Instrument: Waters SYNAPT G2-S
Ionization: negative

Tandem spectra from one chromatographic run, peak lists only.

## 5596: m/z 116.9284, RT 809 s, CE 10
| m/z | rel. int. |
|---|---|
| 116.9281 | 100 |
| 99.9284 | 42 |
| 99.9232 | 25 |

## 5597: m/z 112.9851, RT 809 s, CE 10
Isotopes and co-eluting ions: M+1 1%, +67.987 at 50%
| m/z | rel. int. |
|---|---|
| 99.9271 | 100 |

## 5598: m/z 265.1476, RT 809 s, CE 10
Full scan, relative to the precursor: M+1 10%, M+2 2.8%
| m/z | rel. int. |
|---|---|
| 265.1508 | 100 |
| 242.1158 | 83 |
| 190.8772 | 54 |
| 224.0938 | 43 |
| 142.0418 | 29 |
| 211.0641 | 22 |
| 183.0431 | 21 |

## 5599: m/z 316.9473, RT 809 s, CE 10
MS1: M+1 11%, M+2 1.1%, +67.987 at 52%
| m/z | rel. int. |
|---|---|
| 112.9848 | 100 |
| 182.0481 | 53 |
| 235.0991 | 49 |
| 182.0743 | 43 |
| 248.9620 | 40 |
| 138.9181 | 32 |
| 275.1854 | 28 |

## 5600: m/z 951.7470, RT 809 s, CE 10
| m/z | rel. int. |
|---|---|
| 951.7385 | 100 |
| 843.0190 | 80 |
| 908.7260 | 60 |
| 217.1606 | 54 |
| 357.1935 | 37 |
| 700.7944 | 33 |
| 868.8562 | 33 |
| 860.6581 | 27 |
| 410.8544 | 25 |
| 800.7017 | 25 |

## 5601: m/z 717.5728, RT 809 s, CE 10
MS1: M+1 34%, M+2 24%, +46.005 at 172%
| m/z | rel. int. |
|---|---|
| 717.5671 | 100 |
| 628.5192 | 55 |
| 627.5203 | 37 |
| 628.5800 | 28 |
| 372.2148 | 23 |
| 500.4556 | 20 |
| 472.1213 | 18 |
| 618.8110 | 18 |
| 702.5469 | 16 |
| 286.8713 | 14 |

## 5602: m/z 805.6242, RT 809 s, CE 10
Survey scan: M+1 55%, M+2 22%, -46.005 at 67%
| m/z | rel. int. |
|---|---|
| 805.6218 | 100 |
| 761.6275 | 98 |
| 762.6170 | 95 |
| 760.6203 | 80 |
| 759.6705 | 73 |
| 508.3255 | 72 |
| 334.8436 | 70 |
| 761.6379 | 51 |
| 759.6094 | 48 |
| 671.1063 | 47 |

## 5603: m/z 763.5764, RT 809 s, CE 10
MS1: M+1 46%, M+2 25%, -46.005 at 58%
| m/z | rel. int. |
|---|---|
| 718.5713 | 100 |
| 719.5668 | 50 |
| 763.5776 | 48 |
| 717.5876 | 44 |
| 717.5685 | 30 |
| 718.5875 | 28 |
| 636.3588 | 22 |
| 719.5779 | 21 |
| 720.5780 | 21 |
| 627.5234 | 20 |

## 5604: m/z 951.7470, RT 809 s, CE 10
| m/z | rel. int. |
|---|---|
| 951.7509 | 100 |
| 436.7885 | 77 |
| 906.6795 | 26 |
| 143.0498 | 22 |
| 341.2055 | 22 |
| 919.6572 | 22 |
| 731.1758 | 18 |
| 674.6068 | 14 |
| 799.8087 | 14 |
| 647.7834 | 13 |

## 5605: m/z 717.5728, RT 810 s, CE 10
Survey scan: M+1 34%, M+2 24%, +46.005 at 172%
| m/z | rel. int. |
|---|---|
| 627.5137 | 100 |
| 717.5768 | 86 |
| 447.0526 | 17 |
| 628.5248 | 16 |
| 676.3264 | 14 |
| 533.4946 | 13 |
| 535.2512 | 9 |
| 628.5465 | 9 |
| 555.3077 | 8 |

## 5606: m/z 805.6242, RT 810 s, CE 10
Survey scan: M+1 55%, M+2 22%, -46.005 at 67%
| m/z | rel. int. |
|---|---|
| 759.6215 | 100 |
| 805.6238 | 72 |
| 627.5084 | 70 |
| 760.6237 | 58 |
| 761.5883 | 31 |
| 789.5504 | 24 |
| 635.9716 | 22 |
| 368.9589 | 15 |
| 668.8015 | 15 |
| 100.9326 | 14 |

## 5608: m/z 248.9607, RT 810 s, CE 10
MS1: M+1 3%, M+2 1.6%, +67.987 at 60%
| m/z | rel. int. |
|---|---|
| 56.0520 | 100 |
| 116.0142 | 97 |
| 129.8942 | 85 |
| 95.8613 | 84 |
| 228.2055 | 80 |
| 229.2609 | 78 |
| 102.9069 | 75 |
| 105.8541 | 75 |
| 176.1620 | 75 |
| 216.9063 | 75 |

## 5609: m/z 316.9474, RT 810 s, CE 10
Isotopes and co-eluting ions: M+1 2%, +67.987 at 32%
| m/z | rel. int. |
|---|---|
| 112.9885 | 100 |
| 195.0669 | 92 |
| 112.9834 | 83 |
| 180.9755 | 43 |
| 180.9704 | 41 |
| 147.0271 | 35 |
| 197.0789 | 32 |

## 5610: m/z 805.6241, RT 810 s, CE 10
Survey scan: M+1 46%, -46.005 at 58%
| m/z | rel. int. |
|---|---|
| 759.6122 | 100 |
| 627.5169 | 53 |
| 760.6161 | 52 |
| 129.9762 | 44 |
| 263.2005 | 44 |
| 248.9632 | 42 |
| 805.6171 | 41 |
| 759.6491 | 41 |
| 760.6365 | 34 |
| 545.4158 | 32 |

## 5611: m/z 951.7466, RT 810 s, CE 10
| m/z | rel. int. |
|---|---|
| 273.1813 | 100 |
| 751.2022 | 87 |
| 209.0364 | 67 |
| 456.3437 | 65 |
| 783.7504 | 54 |
| 672.7593 | 52 |
| 949.7531 | 46 |
| 631.8120 | 44 |
| 785.5465 | 40 |

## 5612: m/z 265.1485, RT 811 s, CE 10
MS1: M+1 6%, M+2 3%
| m/z | rel. int. |
|---|---|
| 265.1459 | 100 |
| 229.8447 | 10 |

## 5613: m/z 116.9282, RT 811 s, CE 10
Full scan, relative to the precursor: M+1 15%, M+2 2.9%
| m/z | rel. int. |
|---|---|
| 116.9289 | 100 |
| 74.7677 | 37 |
| 99.9265 | 14 |

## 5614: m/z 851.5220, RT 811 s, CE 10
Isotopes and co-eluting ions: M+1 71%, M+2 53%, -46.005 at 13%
| m/z | rel. int. |
|---|---|
| 851.5092 | 100 |
| 833.5071 | 84 |
| 851.5322 | 62 |
| 769.5397 | 33 |
| 835.5056 | 33 |
| 354.2621 | 31 |
| 834.5299 | 27 |
| 768.7036 | 22 |
| 311.1494 | 19 |
| 784.9502 | 18 |

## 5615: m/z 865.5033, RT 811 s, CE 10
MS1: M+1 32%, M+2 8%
| m/z | rel. int. |
|---|---|
| 781.7443 | 100 |
| 658.2758 | 70 |
| 252.2440 | 65 |

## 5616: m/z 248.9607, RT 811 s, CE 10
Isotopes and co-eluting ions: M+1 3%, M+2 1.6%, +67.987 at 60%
| m/z | rel. int. |
|---|---|
| 208.0735 | 100 |
| 212.0816 | 62 |
| 207.0424 | 48 |
| 100.7929 | 38 |
| 60.6127 | 30 |

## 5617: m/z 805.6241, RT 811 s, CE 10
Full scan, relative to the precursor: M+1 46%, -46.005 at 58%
| m/z | rel. int. |
|---|---|
| 759.6176 | 100 |
| 805.6324 | 58 |
| 381.4492 | 34 |
| 759.6297 | 29 |
| 760.6204 | 21 |
| 281.2489 | 16 |
| 760.7274 | 15 |
| 609.4749 | 14 |
| 760.6494 | 14 |
| 739.6938 | 13 |

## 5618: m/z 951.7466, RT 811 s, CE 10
| m/z | rel. int. |
|---|---|
| 951.7424 | 100 |
| 281.2518 | 29 |
| 429.8612 | 29 |
| 578.7787 | 18 |
| 360.9901 | 18 |
| 313.1811 | 15 |
| 818.7805 | 14 |
| 814.6862 | 13 |
| 916.7238 | 12 |
| 698.7994 | 12 |

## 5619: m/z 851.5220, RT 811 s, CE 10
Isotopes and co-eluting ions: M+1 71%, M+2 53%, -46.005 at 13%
| m/z | rel. int. |
|---|---|
| 851.5171 | 100 |
| 833.5018 | 63 |
| 835.5018 | 32 |
| 672.5115 | 23 |
| 833.5219 | 21 |
| 802.5395 | 19 |
| 833.4882 | 19 |
| 714.7835 | 18 |
| 776.2216 | 13 |
| 736.7534 | 12 |

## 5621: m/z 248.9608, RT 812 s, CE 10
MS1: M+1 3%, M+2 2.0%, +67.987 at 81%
| m/z | rel. int. |
|---|---|
| 53.0638 | 100 |
| 139.1293 | 72 |
| 164.1918 | 65 |
| 181.7923 | 65 |
| 134.1670 | 62 |
| 134.0344 | 59 |
| 144.8160 | 55 |
| 201.9622 | 54 |
| 68.0058 | 54 |
| 186.2233 | 53 |

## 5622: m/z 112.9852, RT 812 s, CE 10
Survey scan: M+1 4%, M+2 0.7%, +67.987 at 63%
| m/z | rel. int. |
|---|---|
| 99.9262 | 100 |

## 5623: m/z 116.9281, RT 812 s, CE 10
| m/z | rel. int. |
|---|---|
| 116.9304 | 100 |
| 116.9254 | 68 |
| 99.9244 | 38 |

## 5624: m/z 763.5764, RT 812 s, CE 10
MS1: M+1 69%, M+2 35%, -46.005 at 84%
| m/z | rel. int. |
|---|---|
| 718.5665 | 100 |
| 717.5693 | 96 |
| 718.5861 | 88 |
| 763.5810 | 42 |
| 719.5754 | 29 |
| 627.5084 | 26 |
| 330.8611 | 25 |
| 717.6011 | 25 |
| 627.5385 | 22 |
| 629.5309 | 21 |

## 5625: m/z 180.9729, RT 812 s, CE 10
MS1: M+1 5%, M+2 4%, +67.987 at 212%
| m/z | rel. int. |
|---|---|
| 56.5950 | 100 |

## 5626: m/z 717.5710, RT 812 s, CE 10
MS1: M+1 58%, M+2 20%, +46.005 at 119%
| m/z | rel. int. |
|---|---|
| 717.5678 | 100 |
| 393.2282 | 51 |
| 638.4781 | 30 |
| 295.2211 | 28 |
| 489.0032 | 21 |
| 669.8911 | 18 |
| 566.7982 | 15 |
| 627.5111 | 15 |
| 627.5364 | 15 |
| 673.5887 | 14 |

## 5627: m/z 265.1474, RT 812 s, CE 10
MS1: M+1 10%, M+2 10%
| m/z | rel. int. |
|---|---|
| 265.1502 | 100 |
| 265.1442 | 51 |
| 114.8927 | 35 |
| 99.9247 | 21 |
| 249.0562 | 15 |

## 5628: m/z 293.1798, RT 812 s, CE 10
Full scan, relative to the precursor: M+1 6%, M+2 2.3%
| m/z | rel. int. |
|---|---|
| 293.1789 | 100 |
| 158.0336 | 75 |
| 293.1837 | 62 |
| 96.9591 | 56 |
| 184.8615 | 28 |
| 193.0520 | 25 |
| 265.1259 | 22 |
| 233.9477 | 19 |
| 159.0840 | 18 |

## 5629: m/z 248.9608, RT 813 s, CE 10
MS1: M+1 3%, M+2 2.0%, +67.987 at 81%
| m/z | rel. int. |
|---|---|
| 169.0512 | 100 |
| 174.8891 | 100 |
| 118.4005 | 83 |

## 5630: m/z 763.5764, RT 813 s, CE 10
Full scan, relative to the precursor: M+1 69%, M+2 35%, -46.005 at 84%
| m/z | rel. int. |
|---|---|
| 717.5648 | 100 |
| 718.5778 | 72 |
| 763.5704 | 68 |
| 719.5682 | 53 |
| 631.0165 | 30 |
| 719.5859 | 22 |
| 628.5209 | 18 |
| 341.1572 | 16 |
| 629.5226 | 16 |
| 587.4074 | 14 |

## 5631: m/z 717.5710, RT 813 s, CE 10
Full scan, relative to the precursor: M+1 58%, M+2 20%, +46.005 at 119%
| m/z | rel. int. |
|---|---|
| 717.5755 | 100 |
| 627.5178 | 31 |
| 627.5327 | 21 |
| 628.5424 | 15 |
| 673.5807 | 13 |
| 703.5474 | 12 |
| 300.0673 | 11 |
| 701.5630 | 11 |
| 682.8553 | 10 |
| 463.4447 | 9 |

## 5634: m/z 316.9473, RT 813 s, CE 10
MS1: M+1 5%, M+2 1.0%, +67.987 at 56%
| m/z | rel. int. |
|---|---|
| 113.1675 | 100 |
| 112.9831 | 58 |
| 225.0929 | 58 |
| 233.0755 | 42 |

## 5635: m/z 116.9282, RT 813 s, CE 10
| m/z | rel. int. |
|---|---|
| 99.9249 | 100 |
| 116.9280 | 38 |

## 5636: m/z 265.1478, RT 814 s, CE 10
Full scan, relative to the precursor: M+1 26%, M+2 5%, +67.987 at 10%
| m/z | rel. int. |
|---|---|
| 265.1498 | 100 |
| 171.0691 | 13 |
| 96.9587 | 8 |
| 62.8662 | 6 |

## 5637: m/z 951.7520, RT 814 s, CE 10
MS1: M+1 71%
| m/z | rel. int. |
|---|---|
| 951.7526 | 100 |
| 342.8725 | 67 |
| 111.0443 | 51 |
| 711.7933 | 51 |
| 183.1883 | 48 |
| 547.8436 | 24 |
| 515.7714 | 22 |
| 548.5654 | 21 |
| 550.0808 | 17 |
| 517.2481 | 16 |

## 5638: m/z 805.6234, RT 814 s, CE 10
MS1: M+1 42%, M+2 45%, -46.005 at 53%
| m/z | rel. int. |
|---|---|
| 805.6256 | 100 |
| 762.6337 | 58 |
| 761.6257 | 46 |
| 760.6163 | 45 |
| 627.5082 | 44 |
| 627.5261 | 43 |
| 527.3674 | 41 |
| 253.1037 | 39 |
| 263.1995 | 39 |
| 761.5836 | 38 |

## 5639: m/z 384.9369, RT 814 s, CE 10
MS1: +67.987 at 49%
| m/z | rel. int. |
|---|---|
| 112.9861 | 100 |
| 312.1573 | 81 |
| 359.1241 | 67 |
| 148.9265 | 36 |
| 238.0751 | 31 |
| 182.8983 | 25 |
| 121.0503 | 24 |
| 328.1174 | 22 |
| 316.9332 | 19 |
| 297.9260 | 18 |

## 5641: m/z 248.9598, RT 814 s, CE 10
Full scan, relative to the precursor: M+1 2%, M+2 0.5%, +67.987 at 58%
| m/z | rel. int. |
|---|---|
| 143.0440 | 100 |
| 207.1406 | 68 |
| 158.9686 | 62 |

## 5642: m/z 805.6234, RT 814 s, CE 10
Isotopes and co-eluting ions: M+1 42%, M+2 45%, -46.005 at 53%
| m/z | rel. int. |
|---|---|
| 760.6129 | 100 |
| 805.6242 | 78 |
| 759.6149 | 71 |
| 628.5335 | 47 |
| 629.5273 | 38 |
| 760.6550 | 37 |
| 805.6150 | 33 |
| 586.8588 | 31 |
| 637.7706 | 28 |
| 676.4582 | 24 |

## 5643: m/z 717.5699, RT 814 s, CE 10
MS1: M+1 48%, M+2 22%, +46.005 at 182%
| m/z | rel. int. |
|---|---|
| 717.5706 | 100 |
| 627.5217 | 33 |
| 629.5262 | 23 |
| 559.0339 | 23 |
| 611.1475 | 23 |
| 665.4109 | 21 |
| 598.8719 | 14 |
| 401.4662 | 14 |
| 658.8171 | 14 |
| 368.2189 | 13 |

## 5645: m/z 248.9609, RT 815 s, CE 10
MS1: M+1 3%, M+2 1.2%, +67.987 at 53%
| m/z | rel. int. |
|---|---|
| 238.0727 | 100 |
| 191.0168 | 78 |
| 129.0305 | 75 |
| 147.1570 | 64 |
| 228.2267 | 64 |
| 198.8932 | 63 |
| 223.0963 | 61 |
| 142.0916 | 60 |
| 213.1182 | 59 |
| 105.0991 | 56 |

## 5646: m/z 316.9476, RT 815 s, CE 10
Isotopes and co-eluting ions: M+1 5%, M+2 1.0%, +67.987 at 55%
| m/z | rel. int. |
|---|---|
| 182.0459 | 100 |
| 120.0559 | 77 |
| 291.1448 | 74 |
| 116.9282 | 58 |
| 290.1040 | 54 |
| 225.0954 | 49 |
| 248.9641 | 48 |
| 221.0593 | 47 |
| 251.1132 | 47 |
| 223.0685 | 36 |

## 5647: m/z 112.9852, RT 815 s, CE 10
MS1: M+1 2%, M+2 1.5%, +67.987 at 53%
| m/z | rel. int. |
|---|---|
| 99.9274 | 100 |
| 99.9236 | 82 |
| 69.2742 | 39 |

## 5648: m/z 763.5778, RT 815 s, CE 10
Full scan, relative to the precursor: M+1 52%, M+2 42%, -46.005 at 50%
| m/z | rel. int. |
|---|---|
| 717.5703 | 100 |
| 763.5752 | 68 |
| 534.4242 | 47 |
| 718.5762 | 43 |
| 747.3890 | 28 |
| 717.5953 | 28 |
| 238.1055 | 26 |
| 274.8836 | 20 |
| 228.8068 | 19 |
| 595.3225 | 18 |

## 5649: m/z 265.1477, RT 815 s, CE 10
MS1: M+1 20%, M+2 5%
| m/z | rel. int. |
|---|---|
| 265.1490 | 100 |
| 96.9579 | 12 |
| 225.0921 | 8 |
| 149.8716 | 6 |
| 143.0356 | 6 |
| 96.9647 | 5 |

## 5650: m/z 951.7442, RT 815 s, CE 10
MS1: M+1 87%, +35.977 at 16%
| m/z | rel. int. |
|---|---|
| 904.7304 | 100 |
| 720.7813 | 98 |
| 279.2380 | 85 |
| 281.2452 | 79 |
| 496.8141 | 62 |

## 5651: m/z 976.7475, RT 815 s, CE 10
| m/z | rel. int. |
|---|---|
| 817.5401 | 100 |
| 976.7380 | 71 |
| 931.9703 | 40 |
| 773.5475 | 37 |
| 137.0989 | 28 |
| 740.8356 | 24 |
| 821.0817 | 23 |
| 868.5256 | 21 |
| 672.8579 | 18 |
| 959.7192 | 17 |

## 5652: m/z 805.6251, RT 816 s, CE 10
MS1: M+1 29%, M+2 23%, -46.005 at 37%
| m/z | rel. int. |
|---|---|
| 760.6266 | 100 |
| 248.9591 | 96 |
| 759.6172 | 84 |
| 180.9710 | 66 |
| 672.8670 | 49 |
| 805.6241 | 40 |
| 761.6334 | 36 |
| 662.4145 | 36 |
| 787.7268 | 34 |
| 761.6496 | 28 |

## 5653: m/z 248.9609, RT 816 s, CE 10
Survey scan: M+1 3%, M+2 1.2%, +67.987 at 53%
| m/z | rel. int. |
|---|---|
| 128.9797 | 100 |
| 99.9244 | 85 |
| 207.0311 | 68 |

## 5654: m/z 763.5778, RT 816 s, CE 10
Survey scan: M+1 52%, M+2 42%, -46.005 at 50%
| m/z | rel. int. |
|---|---|
| 717.5693 | 100 |
| 718.5710 | 48 |
| 627.5222 | 31 |
| 763.5677 | 17 |
| 642.5112 | 10 |
| 701.5587 | 10 |
| 719.6216 | 8 |
| 619.1717 | 7 |
| 627.5042 | 7 |
| 717.6011 | 5 |

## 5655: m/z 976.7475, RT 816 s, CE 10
| m/z | rel. int. |
|---|---|
| 976.7494 | 100 |
| 180.9806 | 72 |
| 292.2097 | 53 |
| 217.0852 | 45 |
| 171.0988 | 43 |
| 281.2526 | 38 |
| 255.2280 | 37 |
| 359.1820 | 27 |
| 819.6473 | 26 |
| 316.9447 | 21 |

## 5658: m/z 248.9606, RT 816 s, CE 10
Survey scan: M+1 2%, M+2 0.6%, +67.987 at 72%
| m/z | rel. int. |
|---|---|
| 158.1036 | 100 |
| 100.8584 | 85 |
| 175.9937 | 77 |
| 209.0980 | 71 |
| 183.1874 | 66 |
| 230.8218 | 62 |
| 173.9724 | 60 |
| 202.8077 | 60 |
| 215.0718 | 53 |
| 140.8382 | 52 |

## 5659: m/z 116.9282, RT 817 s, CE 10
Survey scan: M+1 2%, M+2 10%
| m/z | rel. int. |
|---|---|
| 116.9267 | 100 |
| 102.9195 | 51 |
| 99.9234 | 32 |
| 99.9273 | 27 |

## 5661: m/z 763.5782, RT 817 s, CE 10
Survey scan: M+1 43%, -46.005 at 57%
| m/z | rel. int. |
|---|---|
| 763.5796 | 100 |
| 717.5700 | 89 |
| 718.5642 | 51 |
| 500.3322 | 46 |
| 452.3815 | 43 |
| 682.8098 | 42 |
| 670.1929 | 31 |
| 449.1353 | 25 |
| 718.5881 | 23 |
| 478.8525 | 22 |

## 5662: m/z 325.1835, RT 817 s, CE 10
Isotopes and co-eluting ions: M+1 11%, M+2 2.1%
| m/z | rel. int. |
|---|---|
| 325.1855 | 100 |
| 183.0108 | 61 |
| 193.1703 | 36 |
| 102.9323 | 32 |
| 197.0283 | 30 |
| 183.0210 | 29 |
| 167.9346 | 25 |
| 193.1059 | 17 |
| 281.2551 | 17 |
| 191.9206 | 15 |

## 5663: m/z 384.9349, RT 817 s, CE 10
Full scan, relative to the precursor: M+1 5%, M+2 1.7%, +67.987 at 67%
| m/z | rel. int. |
|---|---|
| 112.9841 | 100 |
| 153.8017 | 33 |
| 150.0902 | 22 |
| 168.0839 | 19 |
| 273.1637 | 18 |

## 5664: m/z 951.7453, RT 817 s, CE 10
| m/z | rel. int. |
|---|---|
| 190.9263 | 100 |
| 357.2029 | 98 |
| 951.7456 | 83 |
| 281.2431 | 61 |
| 884.5739 | 59 |
| 816.4417 | 42 |
| 853.5816 | 39 |
| 255.2349 | 36 |
| 908.7821 | 36 |
| 935.1161 | 35 |

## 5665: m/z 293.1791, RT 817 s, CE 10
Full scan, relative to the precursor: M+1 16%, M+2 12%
| m/z | rel. int. |
|---|---|
| 293.1762 | 100 |
| 96.9591 | 24 |

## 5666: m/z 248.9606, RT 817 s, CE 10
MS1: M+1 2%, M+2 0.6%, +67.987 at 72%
| m/z | rel. int. |
|---|---|
| 124.0499 | 100 |
| 112.9853 | 35 |
| 170.0697 | 32 |
| 223.0703 | 20 |

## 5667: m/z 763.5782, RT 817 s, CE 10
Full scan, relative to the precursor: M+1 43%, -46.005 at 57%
| m/z | rel. int. |
|---|---|
| 718.5767 | 100 |
| 717.5677 | 91 |
| 627.5202 | 49 |
| 763.5780 | 40 |
| 715.3281 | 36 |
| 663.6516 | 26 |
| 719.5817 | 26 |
| 595.1062 | 23 |
| 720.6852 | 23 |
| 577.4022 | 22 |

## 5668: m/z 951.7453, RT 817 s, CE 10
| m/z | rel. int. |
|---|---|
| 951.7465 | 100 |
| 255.2330 | 77 |
| 738.9186 | 67 |
| 311.2866 | 45 |
| 781.6710 | 33 |
| 355.1924 | 32 |
| 408.7791 | 31 |
| 556.2403 | 31 |
| 736.8285 | 30 |
| 237.1953 | 23 |

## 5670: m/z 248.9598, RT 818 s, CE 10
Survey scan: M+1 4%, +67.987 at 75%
| m/z | rel. int. |
|---|---|
| 176.2258 | 100 |
| 119.9464 | 94 |
| 184.8926 | 91 |
| 136.0538 | 87 |
| 96.1304 | 81 |
| 242.9080 | 81 |
| 106.1151 | 80 |
| 68.9870 | 78 |
| 199.7788 | 76 |
| 95.0943 | 72 |

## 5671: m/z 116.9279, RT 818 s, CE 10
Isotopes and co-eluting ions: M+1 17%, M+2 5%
| m/z | rel. int. |
|---|---|
| 99.9256 | 100 |
| 116.9254 | 95 |

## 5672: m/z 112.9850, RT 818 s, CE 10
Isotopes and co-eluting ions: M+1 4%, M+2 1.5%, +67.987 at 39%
| m/z | rel. int. |
|---|---|
| 99.9245 | 100 |

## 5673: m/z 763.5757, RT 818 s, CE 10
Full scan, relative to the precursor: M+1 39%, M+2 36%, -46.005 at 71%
| m/z | rel. int. |
|---|---|
| 718.5712 | 100 |
| 717.5720 | 79 |
| 763.5790 | 65 |
| 681.5797 | 28 |
| 717.5888 | 25 |
| 718.6088 | 24 |
| 645.5402 | 19 |
| 529.6689 | 18 |
| 566.7464 | 17 |
| 322.9982 | 16 |

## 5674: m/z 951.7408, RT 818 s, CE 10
| m/z | rel. int. |
|---|---|
| 951.7487 | 100 |
| 325.7142 | 40 |
| 905.6547 | 29 |
| 625.3282 | 26 |
| 944.3012 | 24 |
| 951.7279 | 23 |
| 512.4269 | 20 |
| 689.4969 | 19 |
| 222.0946 | 17 |
| 822.3101 | 16 |

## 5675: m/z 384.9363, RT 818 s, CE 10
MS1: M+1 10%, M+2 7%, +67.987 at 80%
| m/z | rel. int. |
|---|---|
| 170.9567 | 100 |
| 157.0490 | 95 |
| 302.0349 | 85 |
| 288.1370 | 64 |
| 303.8470 | 58 |
| 112.9851 | 47 |
| 321.1305 | 47 |
| 162.0647 | 32 |
| 116.0486 | 31 |
| 183.0244 | 29 |

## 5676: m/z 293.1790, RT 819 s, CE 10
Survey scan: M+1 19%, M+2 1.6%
| m/z | rel. int. |
|---|---|
| 293.1798 | 100 |
| 125.0244 | 15 |
| 230.8306 | 6 |

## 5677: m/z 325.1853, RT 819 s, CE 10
| m/z | rel. int. |
|---|---|
| 325.1830 | 100 |
| 138.9603 | 44 |
| 146.9256 | 44 |
| 183.0136 | 44 |
| 185.0169 | 44 |
| 198.0367 | 41 |
| 102.9327 | 37 |
| 102.9482 | 33 |
| 148.9556 | 27 |
| 260.0737 | 20 |

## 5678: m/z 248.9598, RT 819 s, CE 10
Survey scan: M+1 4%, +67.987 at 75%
| m/z | rel. int. |
|---|---|
| 154.0268 | 100 |
| 146.0362 | 85 |
| 207.0405 | 83 |
| 159.8929 | 66 |

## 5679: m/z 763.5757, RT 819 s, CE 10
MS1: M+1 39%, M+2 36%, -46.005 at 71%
| m/z | rel. int. |
|---|---|
| 763.5820 | 100 |
| 719.5856 | 83 |
| 717.5678 | 77 |
| 718.5764 | 37 |
| 719.5643 | 34 |
| 510.8965 | 28 |
| 716.2725 | 26 |
| 700.5806 | 24 |
| 702.5375 | 21 |
| 308.9554 | 17 |

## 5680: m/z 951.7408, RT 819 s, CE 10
| m/z | rel. int. |
|---|---|
| 951.7549 | 100 |
| 906.7793 | 31 |
| 59.9982 | 26 |
| 299.1668 | 24 |
| 705.3767 | 23 |
| 463.2406 | 21 |
| 801.8987 | 20 |
| 682.9601 | 18 |
| 634.3611 | 14 |
| 909.1151 | 13 |

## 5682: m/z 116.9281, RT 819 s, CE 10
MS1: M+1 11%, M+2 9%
| m/z | rel. int. |
|---|---|
| 116.9270 | 100 |
| 67.0877 | 59 |
| 71.9285 | 49 |
| 95.8658 | 49 |
| 52.0501 | 45 |
| 111.9867 | 43 |
| 98.1297 | 35 |
| 90.0584 | 30 |
| 52.9588 | 28 |
| 53.9615 | 28 |

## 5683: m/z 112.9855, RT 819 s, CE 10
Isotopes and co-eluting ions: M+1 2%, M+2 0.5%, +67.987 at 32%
| m/z | rel. int. |
|---|---|
| 50.8501 | 100 |

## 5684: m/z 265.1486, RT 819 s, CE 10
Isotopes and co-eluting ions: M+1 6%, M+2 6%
| m/z | rel. int. |
|---|---|
| 265.1479 | 100 |
| 209.0585 | 8 |
| 222.9000 | 5 |
| 236.2754 | 4 |

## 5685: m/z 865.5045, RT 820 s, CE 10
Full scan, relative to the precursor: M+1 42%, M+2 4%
| m/z | rel. int. |
|---|---|
| 865.5071 | 100 |
| 213.1160 | 29 |
| 539.6622 | 28 |
| 329.2434 | 27 |
| 327.2365 | 20 |
| 766.5048 | 19 |
| 285.2481 | 17 |
| 130.9277 | 16 |
| 605.4732 | 14 |
| 648.7656 | 12 |

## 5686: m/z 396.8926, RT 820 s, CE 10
| m/z | rel. int. |
|---|---|
| 102.9328 | 100 |
| 147.9316 | 29 |
| 176.9637 | 26 |
| 192.9313 | 21 |
| 196.9200 | 20 |
| 104.9280 | 19 |
| 260.9204 | 19 |
| 146.9238 | 15 |
| 261.9316 | 14 |
| 148.9165 | 13 |

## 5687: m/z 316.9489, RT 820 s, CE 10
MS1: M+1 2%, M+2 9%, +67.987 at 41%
| m/z | rel. int. |
|---|---|
| 134.9774 | 100 |
| 112.9853 | 48 |
| 136.8932 | 44 |
| 187.9379 | 33 |
| 158.0537 | 32 |
| 132.9414 | 29 |
| 168.8665 | 29 |
| 244.1029 | 24 |

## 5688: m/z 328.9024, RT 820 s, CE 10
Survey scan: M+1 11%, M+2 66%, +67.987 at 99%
| m/z | rel. int. |
|---|---|
| 102.9322 | 100 |
| 148.9174 | 89 |
| 104.9282 | 86 |
| 249.9334 | 74 |
| 241.7928 | 29 |
| 148.9367 | 25 |
| 312.7356 | 23 |

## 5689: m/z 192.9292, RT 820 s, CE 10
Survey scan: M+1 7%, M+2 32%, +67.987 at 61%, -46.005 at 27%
| m/z | rel. int. |
|---|---|
| 150.0978 | 100 |
| 99.9299 | 57 |

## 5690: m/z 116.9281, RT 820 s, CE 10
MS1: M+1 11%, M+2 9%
| m/z | rel. int. |
|---|---|
| 99.9255 | 100 |
| 102.9225 | 33 |

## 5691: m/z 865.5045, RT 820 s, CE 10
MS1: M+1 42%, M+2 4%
| m/z | rel. int. |
|---|---|
| 865.5022 | 100 |
| 283.2394 | 66 |
| 283.2541 | 41 |
| 718.6497 | 33 |
| 590.7466 | 32 |
| 512.7659 | 30 |
| 674.6541 | 30 |
| 327.2276 | 27 |
| 104.9295 | 26 |
| 821.5477 | 25 |

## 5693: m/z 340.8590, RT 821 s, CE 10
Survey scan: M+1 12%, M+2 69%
| m/z | rel. int. |
|---|---|
| 55.9394 | 100 |
| 162.8829 | 96 |
| 146.9229 | 85 |
| 102.9334 | 72 |
| 206.8737 | 68 |
| 118.8956 | 50 |
| 164.8818 | 50 |
| 99.1103 | 45 |
| 250.8633 | 37 |
| 162.8894 | 36 |

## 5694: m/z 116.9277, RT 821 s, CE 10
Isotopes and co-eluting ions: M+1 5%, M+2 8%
| m/z | rel. int. |
|---|---|
| 116.9277 | 100 |
| 99.9264 | 65 |
| 100.9233 | 29 |
| 99.9212 | 9 |

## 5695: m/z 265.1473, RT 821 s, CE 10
| m/z | rel. int. |
|---|---|
| 265.1482 | 100 |
| 215.1080 | 57 |
| 112.4662 | 12 |
| 224.4452 | 10 |
| 230.8372 | 10 |

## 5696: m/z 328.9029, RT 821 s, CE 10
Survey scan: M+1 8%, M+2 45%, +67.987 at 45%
| m/z | rel. int. |
|---|---|
| 316.0212 | 100 |
| 146.9237 | 84 |
| 215.0882 | 84 |
| 192.9312 | 82 |
| 92.9033 | 77 |
| 138.8914 | 61 |
| 285.1351 | 61 |
| 254.8321 | 54 |
| 210.9560 | 47 |
| 148.9178 | 46 |

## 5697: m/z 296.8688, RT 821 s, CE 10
| m/z | rel. int. |
|---|---|
| 162.8839 | 100 |
| 176.8604 | 50 |
| 186.0789 | 41 |
| 114.9878 | 30 |
| 212.8935 | 30 |
| 166.8750 | 23 |

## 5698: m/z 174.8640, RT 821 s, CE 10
| m/z | rel. int. |
|---|---|
| 130.9691 | 100 |
| 130.9651 | 94 |
| 88.9829 | 45 |

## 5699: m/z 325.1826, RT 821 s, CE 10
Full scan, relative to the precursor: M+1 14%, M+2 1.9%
| m/z | rel. int. |
|---|---|
| 325.1867 | 100 |
| 174.9585 | 62 |
| 183.0104 | 35 |
| 305.7934 | 30 |
| 175.0973 | 23 |
| 182.0793 | 19 |
| 176.9636 | 17 |
| 130.9810 | 17 |
| 204.0905 | 15 |
| 146.9212 | 14 |

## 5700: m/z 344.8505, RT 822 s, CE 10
| m/z | rel. int. |
|---|---|
| 166.8754 | 100 |
| 104.9276 | 85 |
| 230.8112 | 62 |
| 204.9113 | 36 |
| 105.0190 | 29 |
| 210.8672 | 27 |
| 133.8952 | 25 |
| 102.9330 | 23 |
| 148.9196 | 22 |
| 194.8465 | 22 |

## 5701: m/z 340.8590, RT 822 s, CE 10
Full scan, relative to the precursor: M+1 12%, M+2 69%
| m/z | rel. int. |
|---|---|
| 148.9183 | 100 |
| 102.9338 | 86 |
| 146.9220 | 84 |
| 206.8764 | 82 |
| 164.8790 | 42 |
| 118.8956 | 39 |
| 162.8858 | 29 |
| 120.8913 | 29 |
| 278.2102 | 26 |
| 254.8614 | 25 |

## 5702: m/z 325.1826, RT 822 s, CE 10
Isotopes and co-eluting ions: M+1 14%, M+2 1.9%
| m/z | rel. int. |
|---|---|
| 132.9252 | 100 |
| 174.9570 | 83 |
| 325.1821 | 70 |
| 126.8698 | 38 |
| 183.0101 | 37 |
| 146.9625 | 36 |
| 234.8880 | 35 |
| 255.1144 | 33 |
| 296.8383 | 32 |
| 204.8320 | 29 |

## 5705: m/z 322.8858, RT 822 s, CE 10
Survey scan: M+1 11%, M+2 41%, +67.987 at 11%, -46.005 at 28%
| m/z | rel. int. |
|---|---|
| 174.9562 | 100 |
| 130.9666 | 57 |
| 102.9314 | 23 |
| 234.8858 | 22 |
| 232.8906 | 20 |
| 86.9758 | 14 |
| 130.9317 | 14 |
| 104.9272 | 13 |
| 232.8988 | 13 |
| 276.8784 | 11 |

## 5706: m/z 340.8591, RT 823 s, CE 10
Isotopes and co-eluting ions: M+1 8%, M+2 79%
| m/z | rel. int. |
|---|---|
| 102.9329 | 100 |
| 148.9198 | 31 |
| 164.8815 | 30 |
| 208.8693 | 24 |
| 163.8214 | 23 |
| 104.9287 | 20 |
| 190.9290 | 19 |
| 204.8671 | 16 |
| 253.8230 | 12 |
| 192.0537 | 12 |

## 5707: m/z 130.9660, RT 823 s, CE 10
| m/z | rel. int. |
|---|---|
| 90.9244 | 100 |
| 64.5120 | 94 |

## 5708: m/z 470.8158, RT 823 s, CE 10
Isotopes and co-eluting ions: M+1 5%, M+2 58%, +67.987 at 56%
| m/z | rel. int. |
|---|---|
| 174.9556 | 100 |
| 276.8810 | 41 |
| 102.9329 | 29 |
| 130.9660 | 27 |
| 322.8842 | 24 |
| 232.8921 | 19 |
| 278.8976 | 15 |
| 175.9603 | 13 |
| 234.8884 | 10 |
| 294.9957 | 9 |

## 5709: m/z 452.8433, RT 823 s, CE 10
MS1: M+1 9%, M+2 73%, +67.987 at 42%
| m/z | rel. int. |
|---|---|
| 304.9132 | 100 |
| 130.9658 | 50 |
| 174.9551 | 47 |
| 174.9599 | 21 |
| 232.8990 | 9 |
| 239.1077 | 8 |
| 202.9231 | 8 |
| 235.0690 | 7 |
| 175.9559 | 7 |
| 303.1101 | 6 |
